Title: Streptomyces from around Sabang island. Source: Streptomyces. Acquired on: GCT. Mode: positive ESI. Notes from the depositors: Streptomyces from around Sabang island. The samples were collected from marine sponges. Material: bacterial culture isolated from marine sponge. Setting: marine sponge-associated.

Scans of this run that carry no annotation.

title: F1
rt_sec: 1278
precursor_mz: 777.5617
m/e  intensity
107.079  25
315.181  21
337.245  21
339.271  29
349.218  26
355.272  19
360.112  21
365.218  45
366.205  31
435.313  24
436.317  23
450.358  29
485.333  32
487.320  25
499.389  25
529.358  97
530.355  88
532.351  29
535.418  100
606.560  28
637.416  24
761.528  24

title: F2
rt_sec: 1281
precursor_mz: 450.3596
m/e  intensity
105.069  7
107.086  7
109.103  4
117.071  4
131.083  4
281.230  16
282.231  5
299.231  9
300.238  5
307.239  10
337.235  4
361.290  13
362.294  7
379.298  100
380.298  25
381.311  12
397.305  56
398.306  21
399.310  6
414.301  6
415.312  8
432.314  7

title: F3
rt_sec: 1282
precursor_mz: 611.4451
m/e  intensity
91.051  3
102.088  26
105.065  5
309.191  5
321.249  5
325.249  5
339.267  3
399.149  3
440.331  4
458.376  5
529.351  9
558.380  7
575.417  100
576.420  51
577.427  10
593.429  95
594.429  34
595.435  9

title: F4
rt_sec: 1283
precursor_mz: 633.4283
m/e  intensity
102.089  2
325.234  2
326.250  1
329.182  2
331.216  2
337.240  1
339.254  2
389.270  1
431.269  2
497.365  10
498.354  8
499.350  2
515.371  1
596.428  2
599.438  3
600.262  1
600.452  2
617.457  1
619.408  2
630.495  1
631.399  1
633.421  100

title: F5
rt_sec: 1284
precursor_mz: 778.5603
m/e  intensity
105.069  29
291.227  28
339.273  36
369.071  29
377.260  31
380.305  37
392.314  37
395.241  29
398.344  32
402.207  35
413.238  33
425.232  43
481.314  31
487.414  31
489.450  28
513.309  31
529.352  30
605.532  43
606.546  32
613.200  32
761.271  36
762.505  100

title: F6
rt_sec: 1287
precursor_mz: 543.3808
m/e  intensity
100.072  4
120.075  4
293.230  3
319.238  4
337.257  15
338.247  5
339.253  5
354.281  100
355.274  22
356.287  3
369.261  5
372.287  9
373.297  5
390.294  21
391.298  8
487.307  4
490.334  6
504.354  10
505.358  9
541.317  3

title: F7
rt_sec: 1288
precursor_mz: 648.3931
m/e  intensity
333.207  1
335.232  3
339.248  2
340.241  1
353.225  1
355.260  1
452.246  1
455.339  1
456.328  1
491.355  1
494.323  3
503.317  3
512.335  33
513.338  13
514.342  4
615.387  1
628.395  2
629.439  6
630.442  2
631.439  2
646.464  6
648.386  100

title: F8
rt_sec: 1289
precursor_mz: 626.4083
m/e  intensity
100.075  21
102.088  4
105.064  4
118.082  4
119.082  4
303.152  3
315.203  5
337.252  6
339.252  8
454.330  100
455.331  43
456.346  7
472.348  20
473.330  9
474.349  4
490.351  17
535.347  4
589.397  4
590.375  16
591.368  3
608.397  8
611.451  6

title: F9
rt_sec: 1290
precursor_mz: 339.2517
m/e  intensity
95.078  28
104.987  11
107.048  68
109.102  100
113.067  27
121.106  39
123.111  37
126.045  32
128.075  37
139.110  39
159.111  17
263.077  32
265.200  30
268.137  28
285.216  34
286.213  40
289.216  29
295.198  28
299.070  35
303.185  23
323.188  43
325.217  35

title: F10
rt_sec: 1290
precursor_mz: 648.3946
m/e  intensity
309.196  4
330.208  3
333.205  6
339.252  5
341.264  4
353.203  5
355.258  7
371.244  4
456.331  5
494.313  3
495.320  6
503.290  3
512.331  100
513.337  41
514.336  8
515.319  3
628.394  5
629.447  35
630.445  22
631.424  4
646.465  68
646.647  3

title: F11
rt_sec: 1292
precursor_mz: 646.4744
m/e  intensity
100.071  25
327.201  8
339.251  8
355.262  8
419.274  8
454.328  54
455.334  22
472.334  32
473.341  17
490.351  32
491.343  23
512.335  96
513.332  31
591.380  15
609.402  9
626.403  32
627.409  37
628.407  13
629.440  65
630.447  23
631.448  12
646.470  100

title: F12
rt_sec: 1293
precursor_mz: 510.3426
m/e  intensity
95.083  3
101.020  4
107.085  3
339.265  13
357.277  100
358.280  23
359.278  4
